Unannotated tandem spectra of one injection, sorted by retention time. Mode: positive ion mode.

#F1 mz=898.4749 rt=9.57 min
```
(827.426 100)
(898.475 98)
(484.213 83)
(470.197 80)
(412.157 79)
(398.140 78)
(488.208 62)
(502.224 54)
(487.200 40)
(855.457 34)
```

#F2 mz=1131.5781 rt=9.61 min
```
(912.491 100)
(484.213 89)
(412.156 80)
(1131.578 77)
(502.223 63)
(841.440 53)
(525.240 35)
(465.130 31)
(501.216 27)
(430.166 26)
```

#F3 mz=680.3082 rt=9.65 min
```
(465.130 100)
(609.260 92)
(680.308 43)
(412.156 40)
(637.291 28)
(438.143 24)
(610.263 20)
(421.141 14)
(364.070 14)
(440.188 13)
```

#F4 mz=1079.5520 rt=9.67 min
```
(609.259 100)
(465.130 96)
(680.308 94)
(412.155 38)
(637.291 29)
(681.312 24)
(438.142 19)
(610.262 19)
(440.188 15)
(483.206 13)
```

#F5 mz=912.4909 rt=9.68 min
```
(484.213 100)
(412.156 89)
(502.223 75)
(912.491 65)
(841.440 57)
(501.216 49)
(430.166 35)
(410.140 24)
(525.240 22)
(869.472 21)
```

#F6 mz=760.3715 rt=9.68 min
```
(184.073 100)
(760.371 16)
(185.076 12)
(86.096 10)
(529.198 7)
(671.312 6)
(689.321 6)
(125.000 5)
(545.194 3)
(334.109 3)
```

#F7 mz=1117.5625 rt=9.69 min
```
(912.491 100)
(1117.564 73)
(484.213 68)
(412.156 60)
(502.223 47)
(841.440 45)
(913.494 33)
(525.240 31)
(501.216 22)
(430.167 21)
```

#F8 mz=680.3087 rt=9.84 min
```
(465.130 100)
(609.259 86)
(680.309 39)
(412.156 35)
(637.291 24)
(438.143 22)
(610.263 19)
(421.141 14)
(466.133 13)
(364.071 13)
```

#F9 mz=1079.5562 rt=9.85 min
```
(609.259 100)
(680.308 97)
(465.130 89)
(412.155 38)
(637.291 27)
(681.312 24)
(610.263 21)
(438.141 20)
(882.459 13)
(440.188 13)
```

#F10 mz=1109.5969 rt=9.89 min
```
(609.259 100)
(465.131 89)
(680.309 76)
(412.156 64)
(501.216 53)
(912.491 44)
(894.481 39)
(484.213 35)
(637.291 29)
(430.166 27)
```

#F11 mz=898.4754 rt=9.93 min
```
(898.475 100)
(827.426 99)
(470.197 73)
(484.213 72)
(398.140 69)
(412.157 64)
(488.208 58)
(502.224 52)
(855.457 35)
(501.217 35)
```

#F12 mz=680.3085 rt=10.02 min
```
(465.130 100)
(609.260 70)
(412.156 37)
(680.308 31)
(637.291 22)
(438.143 20)
(610.263 16)
(466.134 14)
(421.140 14)
(364.071 12)
```

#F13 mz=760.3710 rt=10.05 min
```
(184.073 100)
(760.371 60)
(529.198 24)
(671.313 22)
(689.322 20)
(545.193 10)
(185.077 10)
(86.096 9)
(334.109 8)
(570.225 7)
```

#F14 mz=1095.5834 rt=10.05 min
```
(595.245 100)
(451.115 79)
(412.156 78)
(666.294 71)
(501.217 64)
(484.213 40)
(894.480 35)
(912.490 34)
(483.206 30)
(465.130 30)
```

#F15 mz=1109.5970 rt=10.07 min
```
(609.259 100)
(465.131 87)
(680.309 83)
(501.216 63)
(412.156 62)
(894.479 46)
(912.491 44)
(484.213 33)
(430.167 32)
(483.206 28)
```

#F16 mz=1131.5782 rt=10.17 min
```
(484.213 100)
(1131.578 92)
(912.490 92)
(412.156 87)
(502.224 63)
(841.439 53)
(525.240 42)
(465.131 40)
(769.384 33)
(697.308 30)
```

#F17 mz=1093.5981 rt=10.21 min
```
(465.131 100)
(438.143 80)
(896.495 68)
(878.483 68)
(680.310 62)
(609.258 59)
(412.155 52)
(484.213 46)
(467.211 42)
(607.244 36)
```

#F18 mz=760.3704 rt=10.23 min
```
(184.073 100)
(760.371 86)
(529.198 34)
(671.313 32)
(689.322 29)
(545.192 17)
(334.109 11)
(185.077 10)
(433.213 10)
(690.325 9)
```

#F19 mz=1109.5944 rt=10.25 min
```
(465.131 100)
(609.258 92)
(412.156 69)
(501.216 59)
(680.309 55)
(484.213 41)
(894.479 36)
(430.166 36)
(912.491 34)
(483.205 31)
```

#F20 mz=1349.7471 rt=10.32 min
```
(1349.750 100)
(484.213 24)
(412.156 19)
(502.224 15)
(827.427 13)
(525.240 10)
(470.198 9)
(398.141 8)
(488.208 7)
(898.475 7)
```

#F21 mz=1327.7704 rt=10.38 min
```
(898.476 100)
(484.213 74)
(412.156 53)
(912.491 53)
(827.427 46)
(502.224 45)
(525.240 29)
(841.441 28)
(470.198 26)
(501.217 25)
```

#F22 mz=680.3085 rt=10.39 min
```
(465.131 100)
(609.260 65)
(412.156 34)
(680.309 28)
(637.291 19)
(438.143 18)
(610.263 14)
(466.133 13)
(421.141 13)
(364.070 12)
```

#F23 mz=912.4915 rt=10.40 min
```
(484.213 100)
(412.156 94)
(912.491 80)
(502.223 78)
(841.441 71)
(501.216 46)
(430.166 34)
(869.473 26)
(410.140 24)
(525.240 23)
```

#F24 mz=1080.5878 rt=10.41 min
```
(465.130 100)
(609.258 88)
(424.127 82)
(680.309 71)
(412.156 69)
(451.114 64)
(484.213 45)
(896.495 39)
(681.309 37)
(467.212 36)
```

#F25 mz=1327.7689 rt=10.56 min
```
(898.475 100)
(484.213 63)
(412.156 53)
(912.491 53)
(827.427 46)
(502.224 42)
(470.197 30)
(525.240 30)
(501.217 27)
(841.439 25)
```

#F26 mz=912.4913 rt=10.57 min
```
(484.213 100)
(412.156 91)
(502.224 75)
(912.492 52)
(841.441 50)
(501.216 36)
(430.166 31)
(410.140 22)
(525.240 22)
(485.218 21)
```

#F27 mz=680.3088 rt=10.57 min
```
(465.130 100)
(609.259 53)
(412.156 33)
(680.308 18)
(637.291 16)
(438.143 15)
(466.133 14)
(610.263 13)
(421.140 12)
(440.188 11)
```

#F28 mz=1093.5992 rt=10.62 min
```
(896.496 100)
(465.131 93)
(438.143 86)
(878.484 69)
(607.244 49)
(609.271 41)
(499.201 40)
(680.307 39)
(412.155 37)
(467.211 34)
```

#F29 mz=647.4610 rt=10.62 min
```
(647.462 100)
(493.400 63)
(177.052 32)
(494.403 12)
(83.086 3)
(512.654 3)
(95.085 3)
(326.032 3)
(471.062 3)
(109.101 3)
```

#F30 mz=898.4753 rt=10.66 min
```
(484.213 100)
(398.140 95)
(470.197 94)
(412.157 93)
(898.476 92)
(827.426 87)
(488.208 60)
(502.223 58)
(511.224 39)
(525.240 36)
```

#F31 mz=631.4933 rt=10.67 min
```
(474.312 100)
(586.436 50)
(530.374 47)
(418.249 40)
(475.315 22)
(362.187 16)
(531.377 13)
(587.439 13)
(631.488 11)
(419.254 8)
```

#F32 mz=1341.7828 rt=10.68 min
```
(912.491 100)
(841.440 66)
(484.213 38)
(412.156 36)
(769.383 27)
(502.223 26)
(913.493 22)
(525.240 19)
(697.311 16)
(842.443 14)
```

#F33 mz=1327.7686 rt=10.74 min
```
(898.474 100)
(484.213 59)
(412.156 50)
(912.491 49)
(827.426 37)
(502.223 36)
(525.239 30)
(470.197 30)
(398.140 24)
(501.217 21)
```

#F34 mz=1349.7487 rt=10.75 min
```
(1349.749 100)
(484.213 21)
(412.156 18)
(502.223 15)
(827.426 13)
(525.240 11)
(470.197 11)
(898.474 10)
(398.140 9)
(755.368 7)
```

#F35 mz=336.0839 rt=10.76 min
```
(229.959 100)
(238.995 36)
(336.085 34)
(313.068 27)
(233.989 16)
(295.058 13)
(257.006 11)
(187.985 10)
(182.081 10)
(196.112 9)
```

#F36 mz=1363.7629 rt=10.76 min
```
(1363.764 100)
(484.213 52)
(412.155 45)
(841.440 34)
(502.223 33)
(769.384 23)
(912.491 23)
(525.240 22)
(935.480 18)
(697.311 18)
```

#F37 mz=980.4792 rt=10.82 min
```
(484.213 100)
(912.491 87)
(412.156 75)
(502.223 70)
(841.439 46)
(525.240 45)
(501.215 31)
(430.166 26)
(697.311 24)
(769.381 21)
```

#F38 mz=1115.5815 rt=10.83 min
```
(1115.585 100)
(896.496 99)
(825.448 75)
(412.156 75)
(609.297 70)
(465.131 52)
(484.214 47)
(596.253 35)
(650.323 26)
(502.225 26)
```

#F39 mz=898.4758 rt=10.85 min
```
(898.476 100)
(827.427 96)
(484.213 87)
(470.197 85)
(412.157 80)
(398.140 80)
(488.208 54)
(502.223 53)
(525.240 41)
(511.224 40)
```

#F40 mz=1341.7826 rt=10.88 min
```
(912.491 100)
(841.440 59)
(484.213 43)
(412.156 41)
(502.223 28)
(769.383 23)
(913.494 22)
(525.240 19)
(697.311 15)
(501.216 13)
```

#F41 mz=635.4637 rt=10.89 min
```
(635.461 100)
(495.416 71)
(163.036 14)
(496.420 13)
(81.070 3)
(95.085 3)
(597.120 2)
(67.054 2)
(625.571 2)
(580.489 2)
```

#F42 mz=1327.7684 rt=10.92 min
```
(898.475 100)
(912.491 51)
(827.426 39)
(484.213 36)
(412.156 28)
(502.224 26)
(470.197 21)
(899.477 20)
(525.240 19)
(501.217 18)
```

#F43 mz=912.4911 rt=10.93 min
```
(484.213 100)
(412.156 95)
(502.224 67)
(912.491 47)
(841.441 43)
(501.216 33)
(430.166 29)
(410.140 24)
(525.240 22)
(485.218 18)
```

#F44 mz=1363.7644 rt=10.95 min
```
(1363.765 100)
(484.213 47)
(412.156 40)
(841.440 32)
(502.223 31)
(912.491 25)
(769.383 22)
(525.240 21)
(935.481 17)
(697.311 16)
```

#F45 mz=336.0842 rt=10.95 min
```
(229.959 100)
(238.995 39)
(336.084 37)
(313.069 37)
(295.058 22)
(196.112 17)
(233.990 17)
(257.006 16)
(182.081 13)
(211.001 9)
```

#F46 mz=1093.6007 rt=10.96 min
```
(465.131 100)
(896.496 69)
(438.142 66)
(680.309 57)
(878.485 53)
(609.260 53)
(412.156 47)
(607.244 41)
(484.214 32)
(467.211 31)
```

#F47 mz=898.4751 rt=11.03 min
```
(898.476 100)
(827.427 96)
(484.214 77)
(470.197 77)
(412.157 77)
(398.140 75)
(488.208 47)
(502.223 44)
(487.200 38)
(501.217 36)
```

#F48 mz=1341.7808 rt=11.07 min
```
(912.491 100)
(841.440 54)
(484.213 43)
(412.156 43)
(502.224 29)
(769.383 23)
(913.494 19)
(525.240 18)
(697.311 16)
(501.216 15)
```

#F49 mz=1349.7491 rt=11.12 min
```
(1349.749 100)
(484.213 37)
(412.156 31)
(502.223 21)
(470.197 16)
(525.240 16)
(827.425 15)
(398.140 13)
(755.367 12)
(488.207 11)
```

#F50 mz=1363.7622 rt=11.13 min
```
(1363.765 100)
(484.213 63)
(412.156 56)
(841.440 46)
(502.223 45)
(769.383 33)
(525.240 31)
(912.490 26)
(697.311 24)
(935.481 23)
```

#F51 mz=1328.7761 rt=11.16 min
```
(898.475 100)
(899.479 78)
(484.213 60)
(912.490 58)
(412.156 48)
(502.223 47)
(827.426 38)
(913.493 38)
(501.216 31)
(525.240 30)
```

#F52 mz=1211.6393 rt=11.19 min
```
(1211.642 100)
(760.370 62)
(935.480 48)
(671.312 34)
(380.218 29)
(236.088 28)
(529.198 23)
(689.321 22)
(761.373 14)
(936.482 14)
```

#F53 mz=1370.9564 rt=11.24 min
```
(495.264 100)
(663.451 88)
(551.327 61)
(607.389 55)
(439.201 43)
(664.454 30)
(496.268 25)
(608.393 17)
(552.330 16)
(383.139 13)
```

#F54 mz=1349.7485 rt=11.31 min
```
(686.435 100)
(685.432 83)
(687.438 20)
(727.462 9)
(1349.748 9)
(726.458 7)
(484.212 3)
(412.156 3)
(728.465 2)
```

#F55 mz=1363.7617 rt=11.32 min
```
(1363.764 100)
(484.213 32)
(412.156 27)
(502.223 21)
(841.440 21)
(912.491 19)
(525.240 16)
(769.383 13)
(697.311 11)
(430.166 9)
```

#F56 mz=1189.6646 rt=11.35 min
```
(760.370 100)
(671.311 35)
(529.198 24)
(689.322 23)
(742.357 22)
(761.375 18)
(545.195 12)
(712.333 9)
(518.204 7)
(501.214 6)
```

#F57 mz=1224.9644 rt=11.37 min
```
(306.278 100)
(495.264 54)
(324.289 35)
(439.202 28)
(551.327 26)
(607.389 25)
(663.451 19)
(383.139 11)
(307.284 8)
(496.268 8)
```

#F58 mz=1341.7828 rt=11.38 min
```
(912.491 100)
(484.213 49)
(841.440 48)
(412.156 39)
(502.223 35)
(525.239 25)
(913.493 25)
(501.216 22)
(769.383 20)
(697.311 19)
```

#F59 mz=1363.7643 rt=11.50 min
```
(1363.764 100)
(484.213 38)
(412.155 31)
(502.223 25)
(912.490 20)
(841.440 19)
(525.239 12)
(769.383 12)
(697.310 10)
(430.166 10)
```

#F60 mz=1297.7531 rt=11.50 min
```
(912.491 100)
(841.440 43)
(484.213 38)
(412.155 33)
(913.493 28)
(502.224 26)
(868.464 25)
(501.217 23)
(525.239 23)
(609.297 22)
```

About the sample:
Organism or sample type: Alternaria
MS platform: Q Exactive
Time: 3 weeks
Method: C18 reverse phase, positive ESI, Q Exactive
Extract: ethyl acetate
Material: fungal culture extract
Dataset: Chemical and Genetic Fungal Diversity
